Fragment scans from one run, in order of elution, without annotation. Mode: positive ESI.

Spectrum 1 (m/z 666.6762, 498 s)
79.0609 4
81.0773 6
82.0731 9
83.0934 11
85.1103 7
95.0928 7
109.1065 5
238.2592 9
239.2642 4
240.2749 5
250.2565 100
251.2633 18
252.2719 16
264.2692 6
266.2961 4
268.2671 9
270.2811 13
396.4202 9
397.4230 6
510.5552 4
648.6679 21
649.6700 6

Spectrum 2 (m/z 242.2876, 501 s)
95.0938 4
115.0159 5
124.0924 5
130.0531 10
145.0479 13
147.0433 7
224.1159 5
242.2870 100

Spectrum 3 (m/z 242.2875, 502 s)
83.0937 7
113.0239 6
129.0529 18
133.0737 8
145.0496 12
152.0786 5
160.0834 4
202.1393 7
224.1683 7
242.2855 100

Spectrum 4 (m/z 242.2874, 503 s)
77.0114 13
79.0610 6
85.1045 4
107.0697 13
111.0408 7
113.0229 10
115.0171 8
129.0537 24
130.0535 8
145.0526 10
160.0857 9
185.0913 7
225.1400 8
242.2879 100

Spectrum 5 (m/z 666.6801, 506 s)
82.0719 8
83.0921 4
87.0509 4
93.0785 8
95.0925 16
96.0865 5
238.2594 5
250.2271 6
250.2575 100
251.0449 4
251.2595 12
252.2667 10
253.2744 5
264.2671 17
268.2712 22
270.2823 25
271.2841 6
288.3019 7
396.4210 7
415.1703 4
510.5722 11
511.5675 6
630.6499 13
646.6497 10
648.6181 5
648.6681 22
649.6707 7

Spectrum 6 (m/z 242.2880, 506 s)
85.1102 9
111.0429 8
115.0164 12
133.0566 6
145.0485 8
147.0359 8
242.2881 100

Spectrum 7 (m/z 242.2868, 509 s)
85.0995 6
86.1112 6
91.9478 9
114.0272 7
129.0546 13
133.0815 6
145.0475 8
200.1308 5
225.1467 7
242.2857 100

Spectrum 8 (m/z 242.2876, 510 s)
85.1004 6
115.0158 6
122.0890 5
145.0410 6
156.0845 5
207.0915 4
223.1653 6
225.1447 7
242.2856 100

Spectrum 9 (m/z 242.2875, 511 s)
95.0141 10
111.0446 6
112.0403 8
129.0532 16
167.0534 9
175.1044 4
242.2898 100

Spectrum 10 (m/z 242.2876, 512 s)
76.9974 9
95.0146 5
111.0486 7
115.0644 9
130.0405 6
147.0430 7
162.0845 6
166.0733 9
216.0991 9
242.2888 100

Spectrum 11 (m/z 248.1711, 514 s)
83.0668 15
97.0734 5
107.0625 13
124.0921 100
135.0578 5
148.0929 40
149.1037 5
165.1191 19

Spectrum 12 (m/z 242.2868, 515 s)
85.1055 13
107.0649 9
112.0399 8
113.0221 21
129.0507 7
130.0528 19
144.0856 8
223.1700 11
242.2880 100

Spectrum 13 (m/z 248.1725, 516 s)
83.0657 8
123.9717 5
124.0931 100
125.0951 18
148.0908 19

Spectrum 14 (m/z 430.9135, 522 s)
90.9844 100
93.0767 5
97.1077 5
106.0823 4
113.0095 9
115.0805 6
121.1049 11
124.1220 5
143.0880 5
149.0289 5
156.0995 4
158.9735 19
162.0734 9
212.0864 4
226.9549 26
239.1664 5
319.0690 5
357.2560 5
374.2246 5
429.2800 11

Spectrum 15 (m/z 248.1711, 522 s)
83.0686 10
92.0583 6
107.0671 22
124.0924 100
125.0954 12
126.0704 4
148.0929 21
149.0860 5
161.1194 7
165.1158 14
173.0758 6
206.1420 5

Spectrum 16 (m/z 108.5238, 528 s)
79.0627 7
84.9549 9
87.8769 5
88.0106 46
93.0170 5
97.0174 100
98.0143 26
101.9538 6
102.9644 7
106.0219 72

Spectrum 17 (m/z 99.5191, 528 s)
84.9399 8
84.9541 11
88.0097 50
89.0112 21
92.9553 31
94.9490 6
97.0168 100
98.0136 24

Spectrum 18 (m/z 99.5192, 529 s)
74.9452 16
75.0053 5
79.0069 8
88.0122 36
89.0097 9
93.0019 8
97.0172 100
98.0141 14

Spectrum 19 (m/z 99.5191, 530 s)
79.0074 9
80.0041 5
88.0115 23
88.0325 10
89.0018 6
90.9566 4
96.9816 5
97.0163 100
98.0132 18

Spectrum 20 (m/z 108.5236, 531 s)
75.9515 6
76.9418 9
81.0614 5
84.0101 27
86.0157 8
87.0066 9
88.0097 8
93.0153 50
96.0169 65
97.0167 100
97.0405 9
98.0152 9
98.9571 11
102.9488 5
106.0217 79
106.0975 5
107.0095 6

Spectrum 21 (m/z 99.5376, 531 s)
74.9444 10
79.0058 4
84.9546 5
87.0091 5
88.0132 19
88.0298 9
92.9528 5
94.9512 5
97.0157 100
98.0138 22

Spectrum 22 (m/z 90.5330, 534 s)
75.9546 24
79.0241 36
87.0113 59
88.0134 44
88.0295 100
88.0628 34

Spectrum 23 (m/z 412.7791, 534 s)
84.9676 33
86.1021 84
87.1086 12
97.9751 23
98.9876 13
102.9333 18
125.0051 24
128.9897 19
136.9361 83
147.0025 20
154.9486 73
158.9304 17
163.0194 48
172.9551 64
180.9588 24
184.0766 39
190.9640 43
198.9689 14
216.9807 34
228.9805 31
241.9747 14
246.9879 13
250.9437 12
319.1913 26
321.2135 26
331.2140 12
332.2132 12
337.2060 87
338.2159 13
339.1867 14
339.2223 100
341.2333 17
343.2069 22
347.2347 12
357.2282 23
359.2512 19

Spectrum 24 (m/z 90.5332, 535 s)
74.9438 22
74.9844 14
85.0097 25
87.0114 55
88.0302 100

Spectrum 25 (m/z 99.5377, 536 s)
74.9451 11
75.8803 10
76.0390 5
79.0066 9
79.0248 34
84.9518 6
87.0110 49
88.0107 47
88.0306 33
90.9541 18
91.0938 9
92.9533 20
94.9503 8
95.0312 8
96.0152 60
96.9489 6
97.0173 100
98.0153 16

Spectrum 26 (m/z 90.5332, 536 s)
74.9459 26
79.0279 73
84.9510 26
87.0139 100
88.0245 64
89.0237 49

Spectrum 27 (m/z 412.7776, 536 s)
81.0761 14
84.9670 23
86.1034 100
97.9737 29
104.1132 18
110.9825 20
125.0056 41
136.9361 58
154.9452 25
163.0208 22
166.9868 13
172.9583 37
180.9612 28
184.0768 34
190.9675 54
193.0443 11
195.9662 11
197.9734 13
198.9731 24
214.9239 13
216.9843 31
228.9797 12
286.8931 11
290.8043 11
295.2004 12
321.2097 12
328.8937 11
329.8480 11
334.9047 14
337.2066 53
339.2270 42
340.2253 16
357.2328 20
359.2412 11
367.1877 12
370.8824 19

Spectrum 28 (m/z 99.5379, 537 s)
74.9505 8
74.9840 5
79.0245 14
84.9520 8
85.0093 7
86.0273 6
86.9645 8
87.0117 76
88.0103 32
88.0291 8
89.0137 5
89.9699 5
90.0057 8
90.9584 24
92.8615 6
92.9534 10
96.0175 34
97.0160 100
98.0131 15

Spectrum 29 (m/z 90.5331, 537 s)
76.9405 21
78.0065 46
79.0245 22
84.9928 9
87.0117 100
87.1095 24
88.0103 53
88.0299 75

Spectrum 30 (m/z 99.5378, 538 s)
76.9351 6
87.0110 42
88.0091 15
88.0303 21
88.9435 4
89.0112 5
90.9385 6
90.9543 10
92.9551 11
94.0140 5
94.0872 7
95.0294 7
96.0172 45
97.0170 100
98.0135 26

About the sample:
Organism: Mus musculus
Acquired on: impact
Time: 8 weeks post-infection
Extract: organic (dichloromethane:methanol 3:1)
Material: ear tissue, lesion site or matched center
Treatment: uninfected control
Project: Leishmania major ear infection Apr 2017
Keywords: cutaneous leishmaniasis, ear
Repository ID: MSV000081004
